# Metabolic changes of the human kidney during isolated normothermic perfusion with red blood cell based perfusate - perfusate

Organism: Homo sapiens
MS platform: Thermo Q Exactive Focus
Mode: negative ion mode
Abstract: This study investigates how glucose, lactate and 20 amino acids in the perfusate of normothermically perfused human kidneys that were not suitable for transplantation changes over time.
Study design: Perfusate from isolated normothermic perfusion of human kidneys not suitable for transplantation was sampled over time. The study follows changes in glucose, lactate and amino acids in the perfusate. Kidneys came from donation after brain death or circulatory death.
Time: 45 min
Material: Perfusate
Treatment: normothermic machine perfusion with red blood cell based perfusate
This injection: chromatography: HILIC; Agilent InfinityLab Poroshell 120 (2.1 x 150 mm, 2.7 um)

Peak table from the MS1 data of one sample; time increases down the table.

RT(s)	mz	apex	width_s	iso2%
1086	130.060	3.3e4	8	-
1086	76.970	6.6e4	9	-
1087	119.070	5.0e4	4	-
1087	117.056	3.5e4	101	-
1087	119.000	5.6e4	6	-
1088	105.019	1.6e5	245	-
1088	125.900	4.2e4	1	-
1090	125.900	3.2e4	2	-
1091	115.007	1.9e5	15	-
1091	174.892	8.1e4	4	-
1091	174.899	5.2e4	8	-
1091	78.959	9.7e4	3	-
1092	135.045	4.7e4	423	-
1092	130.060	3.4e4	2	-
1092	115.040	1.3e5	100	-
1092	78.958	1.3e5	9	-
1093	175.018	1.3e5	4	-
1093	143.071	8.5e4	365	-
1094	202.035	4.0e4	79	-
1095	229.001	8.2e4	269	-
1095	78.958	1.4e5	3	-
1095	360.957	8.4e4	251	-
1096	76.970	7.4e4	3	-
1096	119.070	4.9e4	3	-
1096	174.899	4.0e4	6	-
1098	175.019	1.2e5	3	-
1098	174.893	1.1e5	2	-
1098	76.970	6.6e4	4	-
1099	218.852	9.4e4	7	-
1099	180.900	1.6e5	234	-
1099	256.871	9.4e4	347	-
1100	214.859	1.6e5	7	-
1100	276.879	1.4e5	230	-
1100	292.836	4.9e4	7	-
1101	296.828	3.1e4	6	-
1102	196.895	1.2e5	312	-
1102	119.000	5.6e4	12	-
1102	387.997	3.8e4	35	-
1103	78.959	1.0e5	4	-
1103	175.017	1.1e5	10	-
1103	78.958	1.3e5	4	-
1104	342.947	4.8e4	65	-
1104	76.970	7.4e4	7	-
1105	130.060	3.5e4	57	-
1106	175.020	9.3e4	3	-
1106	119.070	4.8e4	3	-
1106	174.894	1.1e5	3	-
1107	111.000	5.8e4	407	-
1107	119.000	5.3e4	5	-
1107	78.959	8.4e4	4	-
1107	245.015	1.2e5	283	-
1108	175.018	1.1e5	3	-
1108	125.900	3.2e4	8	-
1110	175.020	8.4e4	6	-
1110	92.034	2.5e5	44	-
1110	434.832	3.3e4	60	-
1111	174.893	8.9e4	2	-
1111	412.826	5.3e4	39	-
1111	78.958	1.2e5	12	-
1112	125.900	3.0e4	5	-
1112	76.970	7.5e4	6	-
1114	334.848	2.8e5	81	-
1114	114.936	4.2e4	122	-
1115	174.895	9.6e4	4	-
1116	125.900	3.3e4	3	-
1116	335.848	5.1e4	50	-
1116	119.001	3.5e4	1	-
1116	384.903	3.0e4	36	-
1119	173.072	6.0e4	417	-
1119	372.970	3.2e4	42	-
1120	125.900	3.4e4	4	-
1120	119.069	5.8e4	3	-
1120	314.897	3.3e4	30	-
1121	175.019	8.1e4	18	-
1121	184.994	1.1e5	351	-
1121	430.836	7.2e4	50	-
1121	119.001	5.6e4	9	-
1122	167.983	2.1e5	373	-
1122	228.004	1.0e5	278	-
1122	76.970	7.6e4	3	-
1122	125.900	3.3e4	4	-
1123	78.959	8.1e4	19	-
1123	258.877	3.4e4	49	-
1124	76.970	8.5e4	2	-
1125	140.986	1.1e5	95	-
1125	125.900	3.1e4	6	-
1126	331.910	7.1e4	51	-
1126	119.070	5.4e4	5	-
1126	236.920	7.4e4	53	-
1126	368.943	6.9e4	49	-
1126	372.867	4.0e4	37	-
1127	408.888	8.6e4	42	-
1127	266.908	4.0e4	64	-
1127	324.937	6.0e4	85	-
1127	350.861	4.0e4	58	-
1127	749.125	3.1e4	30	-
1128	294.993	1.2e5	54	-
1129	138.019	6.3e4	354	-
1129	390.877	5.5e4	44	-
1129	254.938	4.2e4	43	-
1129	306.926	3.3e4	35	-
1130	119.069	5.9e4	22	-
1130	293.997	3.0e4	30	-
1132	332.083	1.8e5	424	-
1132	174.895	5.6e4	8	-
1132	428.911	3.9e4	34	-
1132	356.907	3.7e4	43	-
1132	294.890	1.3e5	55	-
1132	167.987	5.1e4	269	-
1132	298.894	3.8e4	43	-
1132	313.900	3.5e4	47	-
1132	76.970	9.0e4	4	-
1132	467.047	4.0e4	30	-
1132	125.900	3.7e4	6	-
1133	348.103	1.4e5	441	-
1133	254.930	6.9e4	45	-
1134	163.024	3.3e4	65	-
1134	253.933	9.8e4	50	-
1135	125.900	3.1e4	11	-
1136	175.020	5.0e4	6	-
1136	139.007	4.1e4	60	-
1136	76.970	9.6e4	7	-
1137	96.960	8.5e4	56	-
1137	235.922	1.0e5	52	-
1137	188.059	4.6e4	102	-
1137	168.980	1.5e5	368	-
1137	265.147	7.4e4	79	-
1139	197.903	5.7e4	66	-
1142	119.070	4.1e4	3	-
1143	119.001	4.2e4	3	-
1143	288.949	3.6e4	46	-
1144	79.956	3.2e4	2	-
1145	125.900	4.4e4	10	-
1145	174.899	4.4e4	25	-
1146	125.900	3.6e4	8	-
1146	136.991	7.0e4	163	-
1147	175.020	3.7e4	3	-
1147	119.070	4.5e4	3	-
1148	213.963	4.8e4	62	-
1148	286.916	3.8e4	62	-
1149	273.883	1.7e5	90	-
1149	157.005	1.1e5	459	-
1149	388.893	4.9e4	49	-
1149	79.956	3.2e4	7	-
1149	76.970	1.1e5	8	-
1149	119.069	4.9e4	5	-
1149	78.959	4.1e4	14	-
1150	112.955	4.3e4	90	-
1150	137.035	3.3e4	176	-
1151	76.970	9.7e4	7	-
1151	119.070	4.0e4	2	-
1151	110.975	3.7e4	51	-
1152	119.000	4.9e4	6	-
1152	190.035	3.8e4	51	-
1152	285.919	8.6e4	71	-
1153	156.012	6.2e4	338	-
1155	316.044	1.3e5	56	-
1155	119.000	4.8e4	4	-
1155	79.956	3.5e4	4	-
1157	125.900	4.2e4	12	-
1157	196.910	1.3e5	85	-
1158	76.970	9.6e4	3	-
1158	158.952	7.9e4	40	-
1158	270.062	4.7e4	36	-
1159	236.929	7.1e4	59	-
1159	290.077	3.5e4	28	-
1159	168.050	1.6e5	278	-
1159	79.956	3.4e4	7	-
1161	119.070	4.5e4	6	-
1161	270.888	4.5e4	84	-
1162	119.000	5.0e4	11	-
1162	78.958	3.0e4	6	-
1162	174.899	5.1e4	57	-
1163	289.075	2.2e5	62	-
1163	76.970	1.0e5	4	-
1163	289.104	2.6e5	70	-
1163	292.086	1.2e5	49	-
1163	436.059	1.0e5	159	-
1164	158.046	6.3e4	91	-
1164	76.970	1.1e5	2	-
1164	424.077	4.0e4	106	-
1165	78.959	3.5e4	5	-
1165	125.900	3.5e4	4	-
1165	272.063	1.0e5	109	-
1166	76.970	9.6e4	2	-
1166	125.900	4.1e4	13	-
1166	119.001	4.1e4	6	-
1167	79.956	3.2e4	13	-
1168	290.107	3.3e4	53	-
1170	140.986	8.5e4	5	-
1171	288.082	1.1e5	112	-
1171	348.934	3.6e4	79	-
1172	76.970	1.1e5	6	-
1172	96.977	1.4e5	93	-
1173	119.000	4.6e4	6	-
1174	119.069	4.4e4	8	-
1175	125.900	4.0e4	5	-
1177	140.986	7.5e4	14	-
1177	232.979	1.5e5	148	-
1177	368.081	1.2e5	142	-
1177	615.174	8.8e4	116	-
1178	119.001	3.1e4	4	-
1179	79.956	3.0e4	6	-
1179	118.999	4.4e4	8	-
1180	76.970	1.2e5	11	-
1180	123.902	1.1e5	276	-
1182	96.977	1.4e5	14	-
1183	119.069	4.8e4	6	-
1185	125.900	4.5e4	25	-
1185	186.077	8.7e4	123	-
1187	76.970	1.2e5	7	-
1188	167.057	1.9e5	315	-
1188	79.956	3.4e4	18	-
1188	119.000	4.4e4	10	-
1192	76.970	1.3e5	3	-
1192	248.989	4.3e4	54	-
1193	140.986	6.9e4	8	-
1193	125.900	3.8e4	8	-
1193	229.119	6.6e4	95	-
1194	96.977	1.4e5	3	-
1194	119.070	4.1e4	19	-
1194	244.961	7.6e4	223	-
1194	157.976	6.0e4	217	-
1194	147.946	4.5e4	264	-
1195	76.970	1.1e5	2	-
1196	220.971	7.5e4	90	-
1197	96.977	1.5e5	3	-
1197	125.900	4.5e4	7	-
1197	76.970	1.2e5	2	-
1198	364.055	9.0e4	209	-
1198	249.986	4.0e4	57	-
1198	292.115	3.8e4	74	-
1198	118.999	4.2e4	11	-
1199	140.986	5.8e4	10	-
1200	76.970	1.2e5	2	-
1200	119.070	3.6e4	3	-
1202	96.977	1.4e5	7	-
1202	76.970	1.3e5	3	-
1203	125.900	3.9e4	5	-
1203	119.001	3.6e4	6	-
1203	119.070	3.2e4	9	-
1204	76.970	1.2e5	5	-
1208	125.900	3.9e4	7	-
1208	153.992	3.9e4	228	-
1210	555.153	2.5e5	145	-
1212	125.900	3.8e4	9	-
1213	96.985	4.2e4	246	-
1214	154.947	1.2e5	166	-
1214	557.150	5.0e4	108	-
1217	304.078	4.4e4	102	-
1218	214.022	3.7e4	84	-
1218	96.977	1.5e5	16	-
1219	208.934	2.0e5	105	-
1219	173.957	1.0e5	164	-
1219	140.986	5.8e4	11	-
1219	237.949	1.2e5	97	-
1220	125.900	4.1e4	15	-
1221	577.135	3.1e4	138	-
1222	76.970	1.4e5	16	-
1222	556.155	7.1e4	143	-
1222	210.931	8.8e4	100	-
1224	119.000	3.6e4	7	-
1225	96.977	1.5e5	5	-
1225	236.953	9.9e4	110	-
1226	79.956	3.0e4	9	-
1226	151.026	1.1e5	156	-
1229	96.977	1.5e5	2	-
1229	140.986	5.8e4	23	-
1229	76.970	1.4e5	5	-
1231	96.977	1.4e5	2	-
1232	144.975	6.8e4	239	-
1232	125.900	3.8e4	11	-
1232	100.985	1.5e5	250	-
1232	96.977	1.4e5	2	-
1234	313.930	4.7e4	99	-
1235	76.970	1.4e5	6	-
1236	96.977	1.5e5	5	-
1240	119.000	3.5e4	4	-
1240	96.977	1.5e5	8	-
1241	125.900	3.7e4	12	-
1241	119.070	3.1e4	8	-
1244	95.980	2.5e5	300	-
1244	125.900	3.2e4	5	-
1249	96.977	1.4e5	3	-
1252	232.924	3.5e4	120	-
1253	96.977	1.5e5	4	-
1255	76.970	1.4e5	12	-
1256	125.900	3.9e4	9	-
1257	176.895	3.5e4	244	-
1258	140.986	4.9e4	26	-
1259	234.872	3.9e4	150	-
1262	76.970	1.4e5	7	-
1264	143.915	1.2e5	214	-
1264	125.900	3.9e4	13	-
1264	96.977	1.6e5	6	-
1264	76.970	1.5e5	7	-
1264	237.871	4.0e4	136	-
1265	159.894	3.4e4	169	-
1265	370.060	1.4e5	209	-
1265	162.893	5.3e4	199	-
1266	240.870	6.0e4	148	-
1269	146.966	1.2e5	69	-
1270	125.900	3.4e4	8	-
1272	308.060	1.0e5	208	-
1273	96.977	1.4e5	6	-
1275	76.970	1.5e5	10	-
1277	125.900	3.9e4	8	-
1280	125.900	3.0e4	6	-
1282	238.870	4.5e4	128	-
1282	156.895	3.5e4	195	-
1283	76.970	1.4e5	11	-
1283	96.977	1.4e5	2	-
1283	160.892	3.6e4	197	-
1287	118.933	3.7e4	156	-
1288	468.029	4.8e4	140	-
1288	125.900	3.4e4	8	-
1289	98.967	6.4e4	187	-
1292	140.986	4.3e4	58	-
1292	125.900	3.1e4	8	-
1293	96.977	1.4e5	8	-
1295	169.834	6.1e4	110	-
1295	163.008	3.1e4	153	-
1295	188.965	3.4e4	188	-
1296	96.977	1.3e5	2	-
1299	96.977	1.4e5	2	-
1300	96.977	1.3e5	3	-
1303	96.977	1.3e5	2	-
1305	96.977	1.4e5	2	-
1306	336.898	4.3e4	154	-
1307	257.939	3.3e4	149	-
1309	322.055	1.5e5	165	-
1309	76.970	1.5e5	78	-
1309	96.977	1.2e5	2	-
1310	125.900	3.0e4	20	-
1312	114.934	1.7e5	200	-
1313	96.977	1.3e5	4	-
1315	118.927	1.1e5	194	-
1316	118.005	3.9e4	183	-
1316	171.831	3.0e4	110	-
1316	167.836	5.3e4	112	-
1317	174.956	4.1e4	2	-
1318	96.977	1.3e5	4	-
1319	174.956	4.7e4	5	-
1321	96.977	1.2e5	8	-
1321	198.954	5.4e4	161	-
1324	174.956	3.6e4	4	-
1327	348.104	3.6e4	57	-
1327	161.072	3.2e4	211	-
1329	324.052	5.9e4	146	-
1330	174.956	3.9e4	8	-
1330	258.921	3.3e4	96	-
1332	316.890	7.0e4	165	-
1333	174.955	3.4e4	9	-
1333	96.977	1.2e5	3	-
1334	134.973	7.7e4	162	-
1337	96.977	1.1e5	3	-
1339	276.931	9.0e4	131	-
1339	180.078	3.9e4	130	-
1342	134.865	7.1e4	114	-
1342	194.856	5.3e4	95	-
1344	96.977	1.2e5	6	-
1344	125.900	3.2e4	11	-
1345	248.973	2.6e5	179	-
1345	194.093	4.0e4	114	-
1345	172.088	9.4e4	160	-
1346	123.989	9.0e4	167	-
1346	196.853	4.6e4	97	-
1348	404.014	9.8e4	144	-
1349	96.977	1.1e5	2	-
1349	214.135	2.5e5	180	-
1350	257.239	4.2e4	92	-
1351	319.152	4.3e4	79	-
1351	126.905	3.6e4	129	-
1351	241.217	1.1e5	145	-
1351	96.977	1.1e5	13	-
1352	96.986	7.0e4	145	-
1353	218.852	6.2e4	87	-
1353	371.055	4.7e4	57	-
1353	215.138	3.7e4	130	-
1354	125.900	3.1e4	8	-
1355	253.217	1.2e5	120	-
1355	248.080	3.4e4	64	-
1356	192.078	3.8e4	119	-
1356	175.124	5.6e4	136	-
1357	209.129	4.1e4	70	-
1357	125.900	3.4e4	10	-
1358	140.986	4.6e4	19	-
1358	150.075	3.5e4	120	-
1362	84.009	1.0e5	176	-
1363	96.977	1.1e5	5	-
1364	189.139	8.9e4	127	-
1365	123.056	2.1e5	129	-
1365	205.159	1.8e5	165	-
1365	219.175	8.7e4	176	-
1365	293.176	3.3e4	189	-
1366	125.900	3.7e4	14	-
1366	134.080	3.1e4	115	-
1367	279.233	3.0e4	64	-
1367	158.956	7.4e4	133	-
1368	217.878	3.6e4	88	-
